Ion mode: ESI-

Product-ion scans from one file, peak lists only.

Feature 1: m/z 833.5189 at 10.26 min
| m/z | rel. int. |
|---|---|
| 833.5189 | 100 |

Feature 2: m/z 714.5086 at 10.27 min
| m/z | rel. int. |
|---|---|
| 714.5087 | 100 |

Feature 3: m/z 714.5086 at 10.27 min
| m/z | rel. int. |
|---|---|
| 255.2333 | 42 |
| 279.2332 | 100 |
| 280.2366 | 14 |
| 714.5006 | 88 |

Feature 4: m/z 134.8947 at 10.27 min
| m/z | rel. int. |
|---|---|
| 99.9258 | 7 |
| 134.8948 | 100 |

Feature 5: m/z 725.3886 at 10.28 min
| m/z | rel. int. |
|---|---|
| 725.3887 | 100 |

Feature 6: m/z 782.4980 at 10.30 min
| m/z | rel. int. |
|---|---|
| 782.4979 | 100 |

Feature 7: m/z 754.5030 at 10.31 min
| m/z | rel. int. |
|---|---|
| 279.2330 | 53 |
| 295.2279 | 43 |
| 754.4957 | 100 |

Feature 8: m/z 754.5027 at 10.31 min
| m/z | rel. int. |
|---|---|
| 171.1026 | 8 |
| 277.2171 | 12 |
| 279.2329 | 49 |
| 295.2278 | 39 |
| 754.4986 | 100 |

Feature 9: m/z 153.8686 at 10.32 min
| m/z | rel. int. |
|---|---|
| 153.8687 | 100 |

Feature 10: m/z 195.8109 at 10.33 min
| m/z | rel. int. |
|---|---|
| 160.8424 | 100 |
| 195.8112 | 38 |

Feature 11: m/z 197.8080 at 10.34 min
| m/z | rel. int. |
|---|---|
| 160.8424 | 36 |
| 162.8394 | 100 |
| 197.8083 | 55 |

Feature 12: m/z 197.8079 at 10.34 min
| m/z | rel. int. |
|---|---|
| 160.8419 | 26 |
| 162.8389 | 69 |
| 197.8078 | 100 |

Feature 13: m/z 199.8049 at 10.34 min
| m/z | rel. int. |
|---|---|
| 162.8391 | 48 |
| 164.8360 | 42 |
| 199.8050 | 100 |

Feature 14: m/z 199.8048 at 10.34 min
| m/z | rel. int. |
|---|---|
| 162.8392 | 46 |
| 164.8362 | 42 |
| 199.8051 | 100 |

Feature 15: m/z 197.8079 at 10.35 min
| m/z | rel. int. |
|---|---|
| 193.8155 | 5 |
| 195.8110 | 82 |
| 197.8079 | 100 |

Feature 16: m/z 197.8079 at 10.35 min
| m/z | rel. int. |
|---|---|
| 160.8422 | 25 |
| 162.8391 | 64 |
| 197.8080 | 100 |

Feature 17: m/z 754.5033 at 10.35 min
| m/z | rel. int. |
|---|---|
| 754.5034 | 100 |

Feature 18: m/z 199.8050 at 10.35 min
| m/z | rel. int. |
|---|---|
| 162.8394 | 100 |
| 164.8363 | 92 |
| 199.8053 | 73 |

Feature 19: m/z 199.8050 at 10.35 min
| m/z | rel. int. |
|---|---|
| 162.8394 | 100 |
| 164.8364 | 93 |
| 199.8053 | 70 |

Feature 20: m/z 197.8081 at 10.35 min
| m/z | rel. int. |
|---|---|
| 193.8157 | 5 |
| 195.8112 | 83 |
| 197.8081 | 100 |

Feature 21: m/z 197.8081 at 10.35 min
| m/z | rel. int. |
|---|---|
| 160.8423 | 39 |
| 162.8392 | 100 |
| 197.8080 | 53 |

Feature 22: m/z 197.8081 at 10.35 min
| m/z | rel. int. |
|---|---|
| 160.8423 | 36 |
| 162.8393 | 100 |
| 197.8082 | 54 |

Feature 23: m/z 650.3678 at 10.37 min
| m/z | rel. int. |
|---|---|
| 650.3679 | 100 |

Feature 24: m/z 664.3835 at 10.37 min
| m/z | rel. int. |
|---|---|
| 125.0972 | 31 |
| 187.0976 | 39 |
| 664.3843 | 100 |

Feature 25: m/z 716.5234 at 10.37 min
| m/z | rel. int. |
|---|---|
| 716.5237 | 100 |

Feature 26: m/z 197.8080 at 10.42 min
| m/z | rel. int. |
|---|---|
| 160.8420 | 37 |
| 162.8391 | 100 |
| 197.8079 | 57 |

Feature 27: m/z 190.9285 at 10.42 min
| m/z | rel. int. |
|---|---|
| 87.9253 | 40 |
| 102.9490 | 100 |
| 146.9389 | 39 |

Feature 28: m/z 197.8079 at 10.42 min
| m/z | rel. int. |
|---|---|
| 160.8422 | 23 |
| 162.8392 | 64 |
| 197.8081 | 100 |

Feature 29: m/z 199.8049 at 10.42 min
| m/z | rel. int. |
|---|---|
| 162.8391 | 51 |
| 164.8361 | 44 |
| 199.8051 | 100 |

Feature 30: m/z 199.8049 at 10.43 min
| m/z | rel. int. |
|---|---|
| 162.8391 | 46 |
| 164.8362 | 40 |
| 199.8052 | 100 |

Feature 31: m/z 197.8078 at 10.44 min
| m/z | rel. int. |
|---|---|
| 160.8423 | 26 |
| 162.8392 | 64 |
| 197.8081 | 100 |

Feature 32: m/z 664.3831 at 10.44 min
| m/z | rel. int. |
|---|---|
| 84.0089 | 7 |
| 90.9334 | 10 |
| 96.9600 | 11 |
| 99.9257 | 17 |
| 100.9335 | 8 |
| 112.9856 | 100 |
| 115.9206 | 70 |
| 116.9284 | 96 |
| 117.9286 | 10 |
| 132.8678 | 12 |
| 134.8651 | 9 |
| 134.8946 | 47 |
| 135.8947 | 5 |
| 136.8916 | 14 |
| 144.9233 | 11 |
| 146.9234 | 7 |
| 146.9385 | 5 |
| 153.8685 | 18 |
| 155.8656 | 11 |
| 160.8419 | 11 |
| 162.8390 | 10 |
| 174.9560 | 35 |
| 190.9284 | 7 |
| 192.9288 | 9 |
| 195.8108 | 10 |
| 197.8079 | 12 |
| 231.9315 | 9 |
| 277.1842 | 5 |
| 311.1686 | 26 |
| 325.1843 | 7 |
| 355.3218 | 17 |
| 383.3531 | 7 |
| 563.3354 | 12 |
| 650.3677 | 40 |
| 651.3710 | 14 |
| 664.3833 | 14 |

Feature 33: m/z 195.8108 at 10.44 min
| m/z | rel. int. |
|---|---|
| 160.8422 | 95 |
| 195.8111 | 100 |

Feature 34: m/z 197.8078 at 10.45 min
| m/z | rel. int. |
|---|---|
| 160.8422 | 26 |
| 162.8392 | 70 |
| 197.8081 | 100 |

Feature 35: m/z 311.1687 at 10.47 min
| m/z | rel. int. |
|---|---|
| 84.0090 | 4 |
| 89.0243 | 5 |
| 90.9335 | 4 |
| 96.9601 | 10 |
| 99.9258 | 11 |
| 100.9336 | 3 |
| 112.9856 | 100 |
| 114.9341 | 4 |
| 115.9207 | 39 |
| 116.9285 | 74 |
| 117.9287 | 8 |
| 123.9020 | 3 |
| 132.8678 | 10 |
| 134.8652 | 7 |
| 134.8947 | 18 |
| 135.9710 | 3 |
| 136.8917 | 6 |
| 139.0019 | 4 |
| 144.9234 | 7 |
| 146.9386 | 7 |
| 153.8686 | 6 |
| 160.8420 | 13 |
| 162.8391 | 13 |
| 164.8361 | 4 |
| 174.9561 | 5 |
| 190.9285 | 9 |
| 192.9288 | 4 |
| 195.8109 | 4 |
| 197.8080 | 6 |
| 231.9317 | 3 |
| 297.1530 | 5 |
| 311.1687 | 36 |

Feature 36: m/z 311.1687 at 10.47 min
| m/z | rel. int. |
|---|---|
| 183.0120 | 85 |
| 197.0277 | 3 |
| 311.1689 | 100 |

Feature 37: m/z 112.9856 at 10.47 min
| m/z | rel. int. |
|---|---|
| 84.0090 | 4 |
| 89.0243 | 8 |
| 90.9334 | 6 |
| 96.9601 | 8 |
| 99.9258 | 10 |
| 100.9336 | 3 |
| 112.9856 | 100 |

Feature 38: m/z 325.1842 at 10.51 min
| m/z | rel. int. |
|---|---|
| 90.9336 | 6 |
| 96.9602 | 7 |
| 99.9259 | 9 |
| 100.9337 | 4 |
| 112.9857 | 84 |
| 115.9207 | 39 |
| 116.9286 | 51 |
| 117.9287 | 6 |
| 123.9020 | 4 |
| 126.8810 | 9 |
| 128.8781 | 6 |
| 132.8679 | 14 |
| 134.8653 | 11 |
| 134.8947 | 12 |
| 144.9234 | 6 |
| 146.9234 | 5 |
| 146.9386 | 4 |
| 146.9612 | 10 |
| 146.9659 | 5 |
| 158.9785 | 5 |
| 160.8421 | 34 |
| 162.8391 | 31 |
| 164.8362 | 9 |
| 164.9272 | 8 |
| 170.8333 | 4 |
| 170.8708 | 7 |
| 172.8678 | 4 |
| 174.9560 | 100 |
| 190.9284 | 5 |
| 192.9287 | 5 |
| 205.8396 | 4 |
| 231.9315 | 6 |
| 242.9434 | 7 |
| 304.9139 | 12 |
| 322.8865 | 5 |
| 325.1841 | 12 |

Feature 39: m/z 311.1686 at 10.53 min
| m/z | rel. int. |
|---|---|
| 183.0117 | 6 |
| 311.1687 | 100 |

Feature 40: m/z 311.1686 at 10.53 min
| m/z | rel. int. |
|---|---|
| 174.9559 | 23 |
| 311.1686 | 100 |
